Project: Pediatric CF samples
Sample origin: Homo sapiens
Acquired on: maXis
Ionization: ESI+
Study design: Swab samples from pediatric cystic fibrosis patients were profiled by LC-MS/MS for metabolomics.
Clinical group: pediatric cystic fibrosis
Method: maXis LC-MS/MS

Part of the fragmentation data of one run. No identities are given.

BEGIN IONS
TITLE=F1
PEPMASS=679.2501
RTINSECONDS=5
337.1036 45
338.1045 5
365.1358 100
366.1378 24
END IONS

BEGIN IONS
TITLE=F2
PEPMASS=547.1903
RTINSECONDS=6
233.0792 13
261.1107 4
337.1041 100
338.1054 18
399.0792 4
END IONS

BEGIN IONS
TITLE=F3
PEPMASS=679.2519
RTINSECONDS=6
337.1030 44
338.1083 7
365.1356 100
366.1411 23
END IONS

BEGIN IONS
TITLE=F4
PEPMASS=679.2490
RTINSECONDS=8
337.1021 50
338.1029 5
365.1335 100
366.1346 18
END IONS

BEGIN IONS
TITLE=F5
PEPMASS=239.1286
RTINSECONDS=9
77.0370 5
105.0331 100
106.0375 13
160.9896 7
197.0110 9
202.0134 7
215.0248 16
END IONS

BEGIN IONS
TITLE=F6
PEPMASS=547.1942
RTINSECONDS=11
233.0778 13
337.1046 100
338.1082 20
END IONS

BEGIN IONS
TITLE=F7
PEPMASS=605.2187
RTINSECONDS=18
200.9729 3
203.0506 5
261.1088 3
293.0950 2
337.1054 3
365.1051 25
365.1292 19
366.1068 6
366.1328 5
367.1072 2
397.1315 2
415.1335 2
423.0677 4
590.1857 3
605.2202 100
END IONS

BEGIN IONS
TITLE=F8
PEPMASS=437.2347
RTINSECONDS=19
158.9938 8
170.9969 12
177.0066 11
189.0056 8
200.9761 5
203.0530 6
219.0151 12
437.2356 100
END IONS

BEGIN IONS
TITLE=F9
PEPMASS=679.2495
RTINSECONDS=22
337.1047 43
338.1043 6
365.1348 100
366.1375 24
END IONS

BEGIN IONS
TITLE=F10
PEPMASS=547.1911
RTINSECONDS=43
233.0781 14
337.1033 100
338.1089 20
339.1033 4
END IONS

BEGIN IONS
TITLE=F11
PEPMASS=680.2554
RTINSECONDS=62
337.1052 56
338.1075 11
365.1344 100
366.1383 24
END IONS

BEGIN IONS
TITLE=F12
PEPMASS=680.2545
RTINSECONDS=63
337.1013 48
338.1040 11
365.1347 100
366.1357 30
END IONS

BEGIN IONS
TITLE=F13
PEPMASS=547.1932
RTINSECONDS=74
233.0782 24
337.1033 100
338.1089 26
339.1088 7
450.7971 4
END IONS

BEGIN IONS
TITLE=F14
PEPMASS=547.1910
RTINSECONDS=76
233.0792 13
234.0814 4
337.1023 100
338.1048 15
END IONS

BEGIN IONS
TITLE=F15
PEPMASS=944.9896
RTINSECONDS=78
216.0518 17
337.1037 100
338.1168 55
365.1352 33
556.8797 16
572.7354 18
648.7789 28
707.3564 26
731.9797 14
767.8228 17
944.9975 40
END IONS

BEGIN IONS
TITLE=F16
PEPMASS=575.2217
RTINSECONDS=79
105.0316 7
149.0578 5
233.0813 7
234.0879 5
261.1111 30
262.1093 6
319.9572 8
334.0738 8
337.1048 71
337.2031 7
337.3372 10
339.2191 5
362.9172 6
365.1374 100
366.1360 31
367.1382 7
394.9918 8
405.9801 6
410.7902 7
491.8786 5
508.7852 5
534.9280 9
538.8409 6
544.9363 8
555.2759 6
END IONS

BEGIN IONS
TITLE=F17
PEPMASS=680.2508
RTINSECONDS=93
337.1038 53
338.1066 12
365.1345 100
366.1051 4
366.1408 20
END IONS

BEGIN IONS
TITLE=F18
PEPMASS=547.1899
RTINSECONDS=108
233.0764 17
337.1040 100
338.1033 28
384.8348 4
END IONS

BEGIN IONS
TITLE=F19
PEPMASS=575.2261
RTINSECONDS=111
154.0242 8
233.0761 17
243.1049 6
261.1115 27
278.8981 7
285.0627 8
328.9705 6
337.1049 99
338.1042 12
345.0100 6
362.9596 6
364.2682 6
365.1364 100
366.1356 25
367.1419 11
383.0907 6
399.0714 7
417.0825 8
465.0777 6
475.1591 5
500.8307 5
519.2393 6
END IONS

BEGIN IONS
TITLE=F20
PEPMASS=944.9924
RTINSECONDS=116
218.0459 63
337.0741 54
337.1012 68
365.1378 100
680.9417 54
696.7967 75
701.4130 58
726.6873 55
792.7806 58
806.9197 49
870.7866 48
944.9918 97
END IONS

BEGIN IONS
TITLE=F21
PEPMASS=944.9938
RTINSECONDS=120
223.0871 41
337.1013 89
467.9194 35
576.9006 49
890.2722 45
942.0153 34
944.9934 100
END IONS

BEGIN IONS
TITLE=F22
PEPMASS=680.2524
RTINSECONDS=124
337.1033 46
338.1100 6
365.1346 100
366.1381 15
END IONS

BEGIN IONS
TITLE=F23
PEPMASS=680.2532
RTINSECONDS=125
337.1056 42
338.1121 8
365.1353 100
366.1407 22
367.1402 4
END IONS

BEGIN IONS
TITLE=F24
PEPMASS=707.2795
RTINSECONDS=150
105.0313 6
234.0686 7
235.0571 6
291.0379 6
303.1292 11
318.8367 7
340.9718 6
347.1172 6
350.1531 9
365.1334 100
365.2327 5
366.1373 25
367.1443 6
373.0940 8
395.2009 7
399.0393 6
399.1127 9
410.0713 6
417.0617 8
427.1091 9
468.9581 9
472.8127 7
519.1888 7
535.9391 8
584.1125 6
600.0638 5
END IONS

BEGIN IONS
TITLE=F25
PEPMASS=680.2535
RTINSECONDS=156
337.1020 35
338.1049 8
365.1344 100
366.1369 23
367.1390 5
END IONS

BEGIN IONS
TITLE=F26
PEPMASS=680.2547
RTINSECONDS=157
337.1032 47
338.1091 9
365.1344 100
366.1371 24
END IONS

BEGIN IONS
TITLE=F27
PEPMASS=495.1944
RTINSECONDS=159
101.0609 6
105.0315 9
149.0614 5
153.0551 13
173.0078 5
178.9943 7
181.0669 7
181.9657 6
183.0997 7
190.0448 5
215.0239 21
216.0256 5
221.0703 7
225.0446 5
243.0515 6
257.0054 7
263.0137 8
278.8534 5
279.1320 6
285.0670 7
286.9398 8
294.9095 8
308.8375 5
321.0437 5
330.0944 4
333.1248 6
336.9296 8
337.1013 100
338.1101 16
339.1114 6
346.9865 7
352.9210 5
369.0054 5
389.0910 5
452.9231 7
480.4753 5
END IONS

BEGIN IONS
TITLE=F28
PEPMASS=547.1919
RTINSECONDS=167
233.0781 14
337.1023 100
338.1038 18
END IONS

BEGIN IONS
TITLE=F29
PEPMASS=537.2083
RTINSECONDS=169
181.0521 6
225.1102 11
325.1903 5
337.1048 100
338.1056 24
END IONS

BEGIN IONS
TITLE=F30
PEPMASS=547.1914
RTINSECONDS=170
233.0784 12
234.0767 6
337.1031 100
337.1483 5
338.1080 22
END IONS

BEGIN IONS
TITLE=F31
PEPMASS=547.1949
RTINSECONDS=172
233.0818 12
337.1045 100
338.1094 16
339.1117 4
365.1394 4
END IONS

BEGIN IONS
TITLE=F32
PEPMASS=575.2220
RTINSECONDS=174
237.1047 4
241.0905 4
261.1068 29
267.0911 4
287.0532 5
307.0464 5
337.1013 71
338.1079 10
365.1328 100
366.1399 17
367.1431 6
369.1440 5
483.1461 5
END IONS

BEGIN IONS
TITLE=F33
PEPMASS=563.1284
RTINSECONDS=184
149.0571 7
150.0575 4
167.0726 5
233.0818 7
241.0448 6
251.1241 100
252.1263 7
259.0502 5
261.1571 4
267.0956 4
281.0736 5
334.0627 5
336.1455 4
337.1043 42
351.1349 6
355.0366 4
365.1371 30
375.1044 5
395.0128 4
395.1898 6
455.9889 5
508.4131 4
517.1216 14
518.1187 4
END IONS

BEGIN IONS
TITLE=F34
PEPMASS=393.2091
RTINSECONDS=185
99.0835 6
105.0320 13
106.0374 9
134.0635 7
149.0611 10
169.0523 13
185.0648 7
189.0090 8
195.0954 7
198.0149 8
201.0186 6
201.0513 8
209.0683 8
221.0516 8
223.0459 9
225.0658 10
227.0764 8
228.0066 8
230.0278 7
231.0517 9
244.0513 6
255.0576 6
256.9262 9
257.0261 6
272.0969 6
281.1151 7
288.9656 6
313.2055 7
331.2168 7
337.1017 7
338.9908 8
347.1670 7
359.1009 9
370.9493 7
373.0694 6
393.2058 100
END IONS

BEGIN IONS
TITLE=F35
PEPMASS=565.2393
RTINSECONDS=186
105.0339 5
160.0410 11
167.0711 4
181.0464 6
218.0272 4
251.1264 100
252.1278 10
253.1230 9
253.1501 8
255.0352 5
261.0653 6
299.0987 5
303.0790 4
337.1041 40
338.0172 4
338.1003 16
365.1380 17
403.0671 5
416.1842 5
425.1432 6
435.0450 4
521.3387 4
526.9812 5
END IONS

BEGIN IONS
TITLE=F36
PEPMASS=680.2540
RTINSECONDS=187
337.1046 46
338.1074 12
365.1342 100
366.1380 22
END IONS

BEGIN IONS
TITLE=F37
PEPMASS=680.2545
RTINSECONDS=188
337.1025 44
338.1038 11
365.1354 100
366.1380 21
END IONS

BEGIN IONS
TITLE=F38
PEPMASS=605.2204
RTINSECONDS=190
89.0577 7
149.1121 10
193.0969 8
249.1212 7
261.1081 15
265.1244 10
267.1222 8
283.0897 7
291.1291 17
316.1293 9
323.1506 7
327.0723 7
337.0964 17
337.1920 8
338.1250 7
348.0549 7
349.0988 11
365.1337 84
366.1389 13
367.1350 8
374.0223 9
393.0515 8
397.0280 8
411.2584 8
414.1681 10
415.1311 7
448.1496 8
449.0573 9
460.5534 7
479.0960 8
521.1827 18
522.1005 7
557.0952 7
563.2725 7
573.2935 8
605.2178 100
END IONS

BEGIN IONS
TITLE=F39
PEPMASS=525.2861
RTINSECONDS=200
115.1054 7
160.0422 7
181.8942 8
213.1069 7
229.1607 8
230.0727 9
230.9430 7
239.0397 9
245.0779 7
247.0835 8
264.1221 7
267.0815 7
267.1210 10
267.1537 15
277.0946 10
281.1316 21
283.1495 14
286.9778 7
305.0333 8
307.1370 8
314.0133 7
318.1149 8
320.0599 7
333.1352 14
337.0987 39
338.1073 8
339.2457 9
350.1663 7
350.6678 8
354.1546 9
364.0249 8
401.1680 8
461.1576 6
464.4113 7
523.2084 6
525.2856 100
END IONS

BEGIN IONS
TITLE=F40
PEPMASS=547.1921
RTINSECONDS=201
233.0759 14
337.1034 100
338.1071 16
365.1337 6
END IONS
